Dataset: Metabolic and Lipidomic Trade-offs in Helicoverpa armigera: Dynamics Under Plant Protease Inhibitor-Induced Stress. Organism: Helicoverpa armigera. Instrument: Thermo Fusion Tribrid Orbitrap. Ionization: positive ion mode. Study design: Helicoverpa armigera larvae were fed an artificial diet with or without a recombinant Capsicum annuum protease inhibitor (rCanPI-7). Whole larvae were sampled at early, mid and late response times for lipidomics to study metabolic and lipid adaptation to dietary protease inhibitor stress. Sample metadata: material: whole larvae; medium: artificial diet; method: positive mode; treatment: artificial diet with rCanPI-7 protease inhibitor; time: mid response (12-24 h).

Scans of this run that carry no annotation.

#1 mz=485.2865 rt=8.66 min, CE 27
228.231	100
284.265	93
229.234	89
133.100	88
257.265	68
283.261	66
256.262	61
256.234	56
255.230	50
200.200	38
312.296	35
201.203	26
311.293	18
149.095	5
91.054	5
102.091	5
247.245	4

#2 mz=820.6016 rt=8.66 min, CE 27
184.072	100
637.476	48
761.468	9
86.096	4
820.607	4
752.520	3
146.981	2
185.076	1
104.107	1

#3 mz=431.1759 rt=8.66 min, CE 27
431.176	100
431.246	1
431.107	1

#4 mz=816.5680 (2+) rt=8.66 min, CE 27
184.072	100
283.261	13
227.199	11
255.230	8
782.565	4
89.059	3
133.085	3
816.570	2
86.096	2
728.482	1
798.558	1
173.505	1

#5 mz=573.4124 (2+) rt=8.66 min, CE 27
255.230	100
227.199	97
256.233	6
133.085	6
89.059	5
228.203	4
173.503	4
293.209	3
275.198	3
95.085	3
177.111	2
109.101	2
155.069	2
99.043	2
87.044	2
283.262	1
299.256	1
199.096	1
111.043	1
131.069	1
123.116	1

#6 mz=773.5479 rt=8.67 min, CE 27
184.072	100
185.076	13
227.199	8
255.230	8
283.261	6
773.549	5
86.096	3
284.264	3
89.059	2
256.233	2
133.085	2
228.203	2
637.440	2
124.999	1
104.106	1
705.479	1

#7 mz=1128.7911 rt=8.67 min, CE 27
227.199	100
255.230	94
283.261	3
89.059	3
406.219	2
199.168	2
406.189	2
155.069	2
406.245	2
327.935	2
87.044	2
139.137	1
267.984	1
89.938	1
133.085	1
618.861	1
379.226	1
299.257	1
406.114	1
446.316	1
106.144	1
166.217	1

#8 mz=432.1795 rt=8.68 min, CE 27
432.179	100
432.249	1
432.110	1
432.124	1
432.235	1

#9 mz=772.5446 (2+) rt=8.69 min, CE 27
184.072	100
772.544	26
255.230	8
283.261	8
227.199	8
133.085	2
89.059	2
86.096	1
104.106	1

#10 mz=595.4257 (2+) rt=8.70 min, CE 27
227.199	100
255.230	99
317.207	32
279.230	17
283.261	14
199.168	10
595.423	10
277.215	8
133.085	7
95.085	6
173.496	6
89.059	5
315.191	5
297.241	5
256.233	4
109.101	4
228.203	3
295.224	3
173.506	3
99.043	3
81.069	3
177.111	2
155.069	2
278.218	2
111.043	2
195.136	2
209.152	2
177.127	2
135.116	2
169.957	2
775.950	2
137.131	2
86.537	2
101.644	2
280.236	2
97.101	2

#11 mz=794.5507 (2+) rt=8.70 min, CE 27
227.199	100
283.261	89
255.230	61
611.461	41
735.452	41
184.072	38
133.085	24
89.059	22
228.203	10
173.497	10
177.111	8
284.265	5
87.043	5
243.121	4
331.173	4
256.233	4
131.070	4
375.200	3
199.095	3
287.146	3
95.085	3
463.252	3
173.506	3
81.069	3
229.205	3
95.049	2
726.510	2
175.095	2
155.069	2
86.096	2
649.780	2
137.059	2
199.168	2
611.517	2
245.136	2
308.571	2

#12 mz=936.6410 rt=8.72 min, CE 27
416.176	100
528.301	98
472.238	86
415.173	80
529.303	76
471.235	55
473.241	50
527.297	50
564.228	49
417.178	48
733.418	44
677.355	39
565.230	36
582.238	34
621.292	32
620.290	28
583.241	27
676.352	25
563.224	19
732.414	19
584.363	16
581.235	13
585.366	13
639.304	12
638.299	12
219.173	11
641.427	10
640.425	9
619.288	8
789.481	7
220.176	7
583.357	5
675.348	5
695.365	4
845.542	4
901.601	4

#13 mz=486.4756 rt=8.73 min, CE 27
486.476	100
201.203	9
200.200	8
313.299	8
312.296	7
133.100	7
229.234	5
284.265	5
257.265	4
285.268	4
228.231	4
256.234	3
134.104	3
230.237	3
202.206	3
258.269	3
256.262	3
257.237	3
311.293	2
255.230	2
283.261	1
206.189	1

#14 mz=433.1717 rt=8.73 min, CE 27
433.176	100

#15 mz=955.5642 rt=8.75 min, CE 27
955.564	100
751.517	9
406.966	2
660.306	2
406.934	2

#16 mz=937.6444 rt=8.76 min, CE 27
416.175	100
529.303	100
417.178	91
472.238	88
528.300	65
473.241	63
565.231	55
530.307	51
415.174	49
474.244	39
734.421	37
527.299	33
583.240	33
621.291	33
566.236	32
678.359	32
677.354	31
471.235	31
733.417	29
564.228	28
622.295	24
418.181	23
584.242	18
676.352	17
582.236	16
639.304	15
642.432	14
620.287	13
585.370	11
790.482	10
220.176	9
586.369	9
641.429	9
406.745	9
786.038	8
213.245	8

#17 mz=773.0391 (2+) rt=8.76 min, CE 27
184.072	100
227.199	20
283.261	20
255.230	14
133.085	5
89.059	4
284.265	3
228.202	2
185.075	2
256.234	2
86.096	2
87.044	1
104.107	1
177.111	1
95.085	1

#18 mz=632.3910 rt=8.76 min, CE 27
133.100	100
147.080	21
149.095	5
319.188	5
91.054	5
153.090	4
155.106	3
105.069	2
171.100	2
191.105	2
111.080	2
137.095	1
109.100	1
123.080	1
147.116	1
255.172	1

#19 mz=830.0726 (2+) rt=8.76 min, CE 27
227.199	100
171.137	37
309.277	15
133.085	10
199.168	10
228.203	9
89.059	9
173.504	6
255.230	6
184.072	4
177.111	3
310.281	3
172.140	3
95.085	2
109.101	2
173.495	2
287.146	2
87.044	2
155.069	2
331.173	2
137.059	2
127.727	1
89.194	1
238.704	1
374.201	1
89.651	1
183.173	1
343.481	1
235.099	1
157.138	1
135.116	1
95.049	1
150.505	1
111.137	1
121.058	1
168.986	1

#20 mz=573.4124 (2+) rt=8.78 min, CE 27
227.199	100
255.230	97
283.261	12
199.168	11
173.498	6
256.233	6
89.059	6
133.085	5
95.085	5
228.203	5
293.209	4
109.101	4
275.199	3
111.044	2
87.044	2
277.214	2
85.101	2
295.223	2
155.069	2
99.044	2
216.921	1
236.161	1
81.070	1
123.116	1
177.110	1
96.357	1
125.059	1
139.318	1
703.091	1
105.945	1
145.854	1
97.101	1
715.595	1
166.180	1
117.210	1
194.730	1

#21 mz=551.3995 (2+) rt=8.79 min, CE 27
255.230	100
227.199	100
277.214	25
295.225	21
173.500	8
256.234	7
177.126	6
151.111	6
109.101	6
228.203	5
133.085	5
81.070	5
283.261	5
89.059	4
95.085	4
239.235	4
189.111	4
149.132	3
259.204	3
179.142	3
161.132	3
199.168	3
97.101	3
99.080	3
135.116	3
133.100	3
125.095	2
83.085	2
195.137	2
241.193	2
123.116	2
159.116	2
163.111	2
165.126	2
249.219	2
111.043	2

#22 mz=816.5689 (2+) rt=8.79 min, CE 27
184.072	100
283.261	8
227.199	8
173.503	5
255.230	5
816.567	5
782.566	3
89.059	2
86.096	2
133.085	2
798.561	1

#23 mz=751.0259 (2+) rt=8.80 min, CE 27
227.199	100
283.261	99
255.230	84
133.085	26
89.059	23
284.264	18
228.202	13
256.234	10
177.111	7
95.085	6
184.073	6
287.147	6
87.044	6
243.121	5
137.059	5
331.173	4
109.101	4
155.070	4
375.199	4
111.044	3
419.225	3
173.496	3
95.049	3
195.122	3
199.095	3
173.505	2
239.148	2
81.069	2
269.136	2
113.059	2
131.070	2
175.095	2
538.380	2
936.079	1
826.788	1
151.096	1

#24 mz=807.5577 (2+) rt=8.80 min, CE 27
227.199	100
171.137	33
309.277	18
89.059	10
133.085	10
199.168	9
622.488	8
173.499	5
148.846	4
255.230	4
87.044	4
228.202	4
184.072	3
95.085	3
148.837	3
331.174	3
95.049	3
109.100	3
177.111	2
337.272	2
148.855	2
271.225	2
602.465	2
148.863	2
148.828	2
613.437	2
915.397	2
1145.519	2
539.365	2
581.491	2
81.069	2
141.826	1
388.212	1
84.805	1
259.500	1
77.157	1

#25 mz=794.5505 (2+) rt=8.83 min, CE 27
227.199	100
283.261	98
255.230	50
184.072	49
611.461	31
89.059	30
735.454	30
173.503	26
133.085	25
726.505	18
228.202	13
177.111	10
199.168	9
173.494	9
311.292	8
287.147	6
284.265	6
407.127	6
375.200	5
95.048	5
95.085	5
461.150	5
1181.876	5
87.043	5
1269.058	5
89.132	4
210.020	4
121.804	4
78.508	4

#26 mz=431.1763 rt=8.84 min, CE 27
431.176	100
431.246	1
431.107	1
431.230	1

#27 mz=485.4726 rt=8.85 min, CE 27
485.473	100
200.200	13
312.296	12
133.100	9
201.203	8
257.265	7
311.292	6
256.262	6
256.234	5
284.265	5
228.231	5
229.234	5
255.230	5
283.261	3
91.054	1
88.075	1
149.095	1

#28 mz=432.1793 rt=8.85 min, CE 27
432.179	100
432.110	1
432.248	1
432.235	1
432.124	1

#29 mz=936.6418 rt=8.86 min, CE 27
528.301	100
416.175	95
472.238	88
415.173	87
529.303	68
471.234	61
417.178	61
473.241	59
527.298	56
564.228	48
677.355	40
565.230	37
733.418	36
583.239	32
620.290	31
582.239	30
676.352	28
621.290	27
563.225	25
732.414	22
585.368	18
584.366	17
581.236	14
219.173	13
639.302	12
640.425	11
641.426	10
638.301	9
619.282	8
528.343	8
638.531	8
407.958	8
476.079	7
845.540	6
107.898	6
408.009	6

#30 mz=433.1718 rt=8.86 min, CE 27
433.177	100
173.502	1
167.069	1

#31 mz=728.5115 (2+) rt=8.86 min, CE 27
283.261	100
227.199	97
255.230	89
133.085	26
89.059	23
173.501	17
728.520	12
177.111	11
287.148	7
228.202	7
284.265	6
184.072	6
95.085	5
243.121	5
256.234	5
155.069	4
87.043	4
331.174	4
137.059	4
95.048	4
199.095	3
111.043	3
81.069	3
175.095	3
109.100	3
99.043	3
375.198	2
406.207	2
311.294	2
183.173	2
113.059	2
425.860	2
498.778	2
586.531	2
327.143	2
446.529	2

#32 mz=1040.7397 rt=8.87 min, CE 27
255.230	100
227.199	94
99.044	2
283.261	1
111.043	1
271.225	1
89.059	1
87.044	1
155.069	1

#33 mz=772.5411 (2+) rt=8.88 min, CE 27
184.072	100
772.544	26
283.261	13
227.199	12
255.230	7
173.500	4
133.085	4
89.059	3
177.111	2
86.096	1
104.106	1
199.168	1
311.292	1

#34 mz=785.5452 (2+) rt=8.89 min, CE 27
227.199	100
184.072	83
171.137	36
644.472	36
309.277	28
185.076	13
133.085	12
89.059	12
199.168	10
359.256	9
360.259	9
228.203	6
173.503	5
177.111	5
255.230	5
95.085	4
93.069	3
109.101	3
643.462	3
201.163	3
137.059	3
87.044	2
287.147	2
119.085	2
269.136	2
310.280	2
95.049	2
131.085	2
419.225	2
79.054	2
81.070	2
173.131	2
91.054	2
748.223	2
133.101	2
375.199	2

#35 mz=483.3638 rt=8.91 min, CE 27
207.100	100
208.104	63
147.116	4
165.090	3
149.095	2
148.119	2
166.094	2
466.338	2
161.131	1
159.116	1
424.291	1
147.079	1
89.059	1
133.085	1

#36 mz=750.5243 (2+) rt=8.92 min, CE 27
283.261	100
227.199	99
255.230	55
133.085	25
89.059	22
173.497	15
184.072	10
287.147	7
177.111	7
228.202	7
311.293	7
331.173	6
243.121	6
199.168	6
87.044	5
284.265	5
95.085	5
155.069	5
256.234	4
375.197	3
109.100	3
81.070	3
614.437	3
111.043	3
239.147	3
175.096	3
406.214	3
406.185	3
1008.486	2
128.120	2
641.660	2
199.095	2
967.235	2
115.885	2
119.153	2
247.372	2

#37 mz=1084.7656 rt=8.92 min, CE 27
227.199	100
255.230	95
283.261	13
199.168	13
407.477	3
588.303	2
311.292	2
129.829	2
1074.878	2
390.347	2
545.232	2
334.888	2
351.962	2
126.889	2
373.180	2

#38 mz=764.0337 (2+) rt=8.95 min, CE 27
227.199	100
171.137	32
309.277	28
133.085	13
228.202	13
89.059	10
199.168	10
173.500	8
184.072	5
310.281	5
177.111	4
287.148	3
87.043	3
172.140	3
109.101	3
95.049	3
95.085	2
271.225	2
199.095	2
243.122	2
331.175	2
407.652	2
458.233	2
464.282	2
111.043	2
155.069	2
1052.671	1
603.969	1
183.173	1
1396.424	1
176.442	1
1112.932	1
99.178	1
162.302	1
640.107	1
117.339	1

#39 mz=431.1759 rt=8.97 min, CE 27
431.176	100
158.963	1

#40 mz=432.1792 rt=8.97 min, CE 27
432.179	100
432.109	1
432.248	1
